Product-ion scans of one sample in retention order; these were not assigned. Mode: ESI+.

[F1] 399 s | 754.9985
104.1078:18 184.0718:13 459.2467:10 460.2542:4 478.3314:2 496.3357:100 497.3394:24 498.3445:7 518.3179:98 519.3219:26 520.3295:5

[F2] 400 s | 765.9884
104.1085:29 184.0728:18 459.2416:10 460.2495:3 478.3281:2 496.3362:31 497.3369:10 518.3181:100 519.3184:26 520.3235:6 522.3555:13 523.3611:4 544.3383:7 545.3380:3

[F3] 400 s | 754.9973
104.1066:26 184.0715:18 459.2475:16 460.2471:4 496.3368:100 497.3395:23 498.3448:6 511.3665:2 518.3178:100 519.3219:23 520.3228:5 599.4318:3

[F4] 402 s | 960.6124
339.2869:34 340.2896:8 419.2556:3 462.2945:16 463.2979:5 480.3055:100 481.3086:28 482.3124:5 522.3551:2

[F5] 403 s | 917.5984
155.0105:2 198.0502:2 216.0610:2 266.2814:3 284.2921:3 308.2929:2 339.2859:41 340.2886:9 419.2517:4 420.2799:3 438.2945:49 439.2969:12 440.3031:2 462.2935:22 463.2980:5 480.3054:100 481.3083:25 482.3102:4 482.3515:3

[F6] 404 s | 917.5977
104.1055:3 198.0542:3 216.0596:3 266.2831:3 284.2926:2 308.2893:4 339.2866:56 340.2861:11 341.2857:2 398.3231:2 419.2521:6 420.2828:4 438.2940:51 439.2975:14 440.2977:3 462.2940:22 463.3020:6 480.3029:100 481.3097:24 482.3151:3 482.3545:6

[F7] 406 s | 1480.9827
480.3358:3 496.2880:2 496.3345:9 497.3442:2 522.3506:100 523.3540:24 524.3553:4 544.3414:3 1001.6727:5 1002.6813:3 1043.6969:25 1044.7004:10 1045.6887:3

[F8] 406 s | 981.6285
104.1086:14 184.0645:3 443.2446:2 459.2312:2 480.2697:3 480.3396:5 481.3121:2 481.3472:3 482.2958:3 482.3500:4 482.3713:4 483.3531:4 485.2564:10 496.3314:17 497.3352:6 498.3384:6 499.3403:4 502.2867:16 502.3276:9 503.3070:5 505.3366:2 518.3214:4 519.3247:3 522.3537:9 523.3526:7 544.3329:100 545.3368:31 546.3366:7 547.3420:2 977.6935:2

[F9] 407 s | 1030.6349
104.1074:8 184.0724:11 504.3427:4 510.3519:7 522.3516:100 523.3552:30 524.3560:5 544.3344:7

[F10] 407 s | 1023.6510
104.1082:22 105.1109:3 184.0736:8 485.2589:10 486.2705:3 496.3370:13 497.3433:10 498.3429:6 502.3200:9 503.3229:3 504.3348:4 518.3132:5 519.3173:3 522.3536:38 523.3572:23 524.3566:8 525.3683:3 544.3336:100 545.3355:23 546.3411:6 1018.6929:3 1019.6954:3

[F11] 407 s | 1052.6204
104.1082:9 184.0742:5 480.3381:3 485.2617:3 486.2612:2 522.3538:41 523.3594:10 524.3542:3 532.3344:2 544.3350:100 545.3386:25 546.3388:4 1043.7133:3

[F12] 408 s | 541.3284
104.1076:37 146.9810:6 339.2888:4 485.2603:100 486.2628:7 539.3165:3

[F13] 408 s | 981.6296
104.1097:20 105.1097:3 228.1304:3 285.1609:3 328.1630:4 463.2903:4 466.3745:3 480.3006:4 480.3435:9 481.2974:3 481.3458:6 482.3286:4 485.2659:11 496.3393:7 497.3398:12 498.3402:7 499.3436:3 502.3174:19 502.3709:3 503.3219:9 504.3106:4 505.2955:3 522.3466:8 523.3544:6 544.3362:100 545.3400:34 546.3392:4 548.3547:3

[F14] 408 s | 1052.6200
104.1070:15 105.1093:3 184.0725:3 480.3044:4 480.3428:3 485.2583:8 486.2662:3 518.3073:3 522.3538:31 523.3564:9 524.3566:3 532.3362:4 544.3339:100 545.3371:33 546.3369:4 572.3649:3 756.5465:2

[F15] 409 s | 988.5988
86.0933:2 104.1086:22 184.0740:28 185.0789:2 216.0554:4 308.2930:2 309.2984:3 339.2869:36 340.2870:7 366.2501:2 419.2622:3 462.2952:15 463.2933:3 468.3255:4 480.3077:52 480.3390:73 481.3141:15 481.3374:17 482.3434:4 485.2491:2 492.3514:2 496.3369:7 497.3376:4 502.2895:4 510.3492:28 511.3495:5 521.5986:2 522.3533:100 523.2936:3 523.3520:40 524.3719:4 533.3409:2 544.3395:11 545.3416:5 678.3807:2

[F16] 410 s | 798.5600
104.1083:28 105.1116:4 184.0736:17 314.2729:5 339.2285:3 383.2039:3 443.2440:35 444.2547:7 445.2612:10 459.2395:5 485.2530:9 486.2749:3 502.2756:8 502.3224:100 503.3297:19 504.3374:10 505.3390:4 522.3432:9 532.3411:3 544.3306:16 545.2661:3 545.3398:3

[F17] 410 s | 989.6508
104.1083:9 184.0726:12 339.2866:6 462.2981:4 464.3097:3 468.3051:3 480.3149:10 480.3372:13 481.3109:5 481.3495:3 482.3536:3 510.3585:7 522.3528:100 523.3575:30 524.3581:6 544.3381:7

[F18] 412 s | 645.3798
104.1070:12 105.1094:3 109.1018:2 122.0640:6 136.0634:5 137.1342:4 140.0654:3 182.0865:2 184.0707:5 188.0893:11 211.1056:2 220.0363:17 221.0385:4 222.0394:2 229.0061:2 241.9879:3 250.0422:5 268.0584:6 283.0235:3 286.0836:3 309.9632:2 341.3024:100 342.2682:3 342.3135:12 343.3119:4 547.2203:2 643.3710:4

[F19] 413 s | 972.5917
104.1096:9 155.0055:2 184.0732:5 292.2961:2 310.3030:6 365.3072:3 446.3120:4 464.3132:79 465.3141:19 466.3291:7 468.3188:3 486.2996:2 506.3234:5 507.3137:3 508.2802:4 508.3749:22 509.3828:6 510.3529:100 511.3619:22 512.3690:3 523.3580:3 531.2679:2 532.3383:3 533.3297:2 544.3365:6 545.3354:2

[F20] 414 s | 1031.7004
104.1077:18 184.0736:13 337.2769:3 339.2847:7 361.2985:2 419.2520:3 464.3131:5 480.3312:3 504.3429:5 508.3714:12 509.3739:5 510.3526:42 511.3544:18 512.3689:3 518.3137:3 520.2491:3 520.3369:3 522.3536:100 523.3559:32 524.2909:7 524.3553:5 525.3189:3 530.3573:2 532.3309:9 533.3372:3 544.3353:9 545.3280:3 545.3571:2 548.3321:2 548.3685:3 549.3637:2 568.2625:2 570.3526:7 572.3708:5 1029.7008:3 1031.6969:16

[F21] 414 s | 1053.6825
86.0963:8 104.1105:37 184.0713:8 294.1299:6 465.2948:5 473.2626:7 480.3073:6 480.3376:5 483.2171:5 485.2665:7 506.3553:5 508.3751:8 509.3651:5 510.3611:20 511.3534:10 518.3239:6 522.3541:24 523.3585:5 530.3531:6 531.3598:6 532.2601:7 532.3340:68 533.3408:21 544.3365:93 545.3407:42 546.2757:10 546.3431:20 548.3723:100 549.3700:26 570.3438:9 571.3473:5 572.3745:7 756.5438:11 757.5346:12 1004.5953:5 1053.6716:16

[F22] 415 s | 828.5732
86.0979:8 101.0714:3 104.1089:35 184.0700:6 231.1269:2 252.9953:3 260.0990:3 276.2204:2 312.0857:3 341.3001:3 457.1127:2 471.2506:5 471.2854:8 473.2608:25 474.2643:7 475.2414:2 475.2860:3 492.3528:3 502.3210:4 508.2735:2 510.3496:5 528.2780:3 530.3555:28 531.3594:7 532.2710:6 532.3297:100 533.3364:27 534.3365:5 535.3442:3 570.3426:3 628.5416:2 649.5121:3 773.4917:4 828.5621:3

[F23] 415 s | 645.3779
106.0652:3 122.0612:7 134.0604:3 140.0690:8 152.0702:18 170.0807:4 188.0904:39 189.0960:5 206.1017:13 220.0350:9 294.0716:6 341.3026:100 342.3041:19 343.3119:2 542.3217:8 543.3270:3 560.3325:25 561.3365:6 590.3385:3 608.3544:5

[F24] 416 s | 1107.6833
104.1065:4 206.1017:4 251.1273:3 265.2549:3 268.0621:3 277.0735:3 304.0711:3 339.2958:4 341.3062:3 427.3189:3 473.2565:5 482.3302:4 485.2719:4 506.3604:4 508.2933:3 508.3778:4 510.3561:16 511.3593:9 522.3465:3 531.2666:7 532.3244:19 533.3394:4 544.3407:8 548.3715:6 560.3285:19 570.3522:5 596.2764:7 608.3751:13 609.3593:8 626.3658:12 627.3506:3 644.3733:100 645.2616:4 645.3820:41 646.3574:5 646.3898:8

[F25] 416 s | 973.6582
104.1110:6 173.0195:3 184.0706:4 198.0494:4 292.3038:3 310.3071:5 327.2791:4 446.2945:4 464.2584:5 464.3117:66 465.3138:22 467.3133:4 468.3117:6 485.2483:3 493.3419:4 496.3357:6 506.3632:10 507.2610:3 507.3610:6 508.3703:13 509.2919:3 509.3840:5 510.3013:7 510.3537:100 511.2690:4 511.3551:23 512.3458:4 518.3146:5 522.3445:11 531.2747:4 532.3322:6 537.3606:3 544.3412:6 555.2488:4 555.2888:3 570.3523:11

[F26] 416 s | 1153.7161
104.1039:8 184.0823:2 304.0858:3 341.2999:3 487.2834:2 506.3653:4 507.3683:4 508.3680:13 509.3787:5 510.3520:100 511.3551:32 512.3689:7 532.2296:2 532.3262:2 533.3108:2 544.3339:2 545.3448:2 548.3581:2 560.3322:12 561.3554:3 570.3473:3 571.3564:5 591.3516:2 608.2853:2 608.3446:13 609.3571:2 626.3184:3 626.3628:13 627.3688:5 644.3742:87 645.3759:19 645.5183:2 646.3765:5 666.3697:2 688.3347:2

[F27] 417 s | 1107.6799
104.1051:9 184.0730:8 188.0891:7 195.0028:7 268.0543:5 271.9781:6 335.0726:5 337.2718:16 339.2890:8 340.2906:5 407.1670:5 446.3221:7 496.3346:7 510.3545:31 511.3560:8 522.3442:13 528.6777:5 531.2645:13 532.2668:5 532.3408:20 533.3206:5 543.3248:5 544.3416:7 560.3344:10 562.3814:5 570.3521:13 571.3586:12 590.3424:5 597.2481:6 597.3021:6 608.3482:15 644.3765:100 645.3746:42 646.3818:15

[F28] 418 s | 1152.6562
204.0847:4 206.0979:3 224.1091:3 304.0778:3 310.0499:3 314.2786:3 389.3095:5 493.1502:3 506.3604:11 507.3528:3 508.3682:9 510.3499:61 511.3627:13 524.3889:3 528.3322:3 532.3310:6 534.3236:3 555.2708:3 556.3554:3 560.3283:12 561.3334:3 561.3661:3 570.3498:4 596.3082:4 608.3457:10 609.3651:4 626.3694:13 627.3772:8 644.3126:3 644.3755:100 645.3787:30 646.3672:11 646.4298:3 666.3549:6 667.3868:3 688.3290:4

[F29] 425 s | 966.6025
216.0615:4 310.3106:2 313.2739:7 314.2706:2 341.3022:100 342.3064:25 343.3080:6 464.3038:2 467.2787:3 482.3186:36 483.3253:9 507.2600:4 508.2623:2 546.3483:7 547.3553:4

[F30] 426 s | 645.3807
101.1103:4 108.0815:7 122.0588:11 137.1333:3 140.0721:6 143.0307:4 143.0586:4 152.0704:9 159.0887:3 163.1465:4 170.0799:15 173.0930:4 184.0783:6 188.0921:51 206.1048:12 220.0348:15 224.1205:3 250.0515:5 265.2469:4 276.0678:7 294.0722:11 295.0752:4 305.9803:6 324.0996:4 341.3046:100 342.3094:43 343.3146:9 357.1760:4 425.2342:4 483.3309:4 522.2537:4 542.3180:12 560.3353:31 561.3337:11 572.3324:4 608.3375:4

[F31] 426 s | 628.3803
94.0671:6 106.0686:7 122.0613:43 123.0624:7 128.0747:4 134.0599:9 140.0700:25 152.0709:20 153.0674:4 170.0827:12 184.0750:10 188.0912:100 189.0932:11 202.0276:6 206.1042:13 220.0336:47 261.0493:4 266.2411:5 276.0607:26 277.0649:5 312.3220:4 318.2103:4 325.0864:4 341.2817:4 341.3037:4 402.3320:4 429.2120:4 449.1888:4 526.3271:8 528.3435:8 544.3364:58 545.3496:15 546.3467:14 574.3561:8 576.3734:6 597.3398:4

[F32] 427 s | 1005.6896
184.0735:91 185.0759:6 339.2866:2 341.3032:3 506.3627:3 518.3177:2 522.3527:2 524.3681:100 525.3727:21 526.3728:5 546.3474:9 547.3643:2

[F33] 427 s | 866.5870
146.9781:7 149.8638:4 184.0728:10 211.0827:3 245.1322:3 341.3055:8 459.2304:4 487.2815:39 488.2770:7 524.3853:4 546.3514:100 547.3558:40 548.3497:9 756.5703:3

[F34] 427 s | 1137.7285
104.1083:5 141.0677:2 184.0735:32 258.0992:2 487.2770:4 506.3675:5 524.3715:100 525.2049:3 525.3697:28 526.3768:11 536.3788:3 546.3543:12 547.3517:5 562.3514:2 618.2416:2 628.3734:4 644.3762:2 647.2574:3 650.3752:3 651.3433:5 652.3808:3 658.3490:2

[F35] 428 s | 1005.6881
184.0729:69 185.0764:3 482.3243:3 506.3530:2 524.3693:100 525.3726:31 526.2868:5 526.3692:5 546.3485:3 547.3510:2

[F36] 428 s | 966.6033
313.2694:3 341.3038:40 342.3051:11 421.2699:3 464.3119:23 465.3162:7 482.3210:100 483.3252:27 484.3267:7 546.3581:4

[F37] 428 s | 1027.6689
184.0726:8 482.3235:2 487.2780:7 504.3124:2 524.3716:11 546.3498:100 547.3524:23 548.3591:9

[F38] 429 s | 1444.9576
464.3128:3 482.3212:100 483.3242:23 484.3289:5 963.6412:28 964.6418:15 965.6439:4

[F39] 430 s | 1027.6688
104.1101:2 140.0716:3 146.9942:3 153.0914:2 184.0519:3 184.0752:12 305.1869:3 341.3095:4 482.3261:10 484.3180:2 487.2815:12 488.2840:2 504.2963:3 520.3421:3 524.3752:6 525.3746:4 526.2902:3 546.2870:5 546.3536:100 547.3605:20 548.3655:13 550.3815:3

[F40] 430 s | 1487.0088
184.0708:4 482.3235:13 483.3277:4 504.3065:4 505.2960:2 524.3694:100 525.3758:31 526.2898:3 526.3839:6 1005.6865:4 1006.6930:3 1007.6169:2

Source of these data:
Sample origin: Mus musculus
Instrument: maXis 4G
Preparation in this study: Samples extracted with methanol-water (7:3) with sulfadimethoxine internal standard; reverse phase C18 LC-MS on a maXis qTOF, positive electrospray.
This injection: extract: methanol-water (7:3); treatment: glycocholic acid gavage; material: duodenum
Title: Bile acids gavage experiment
Tags: bile acids, mice
MassIVE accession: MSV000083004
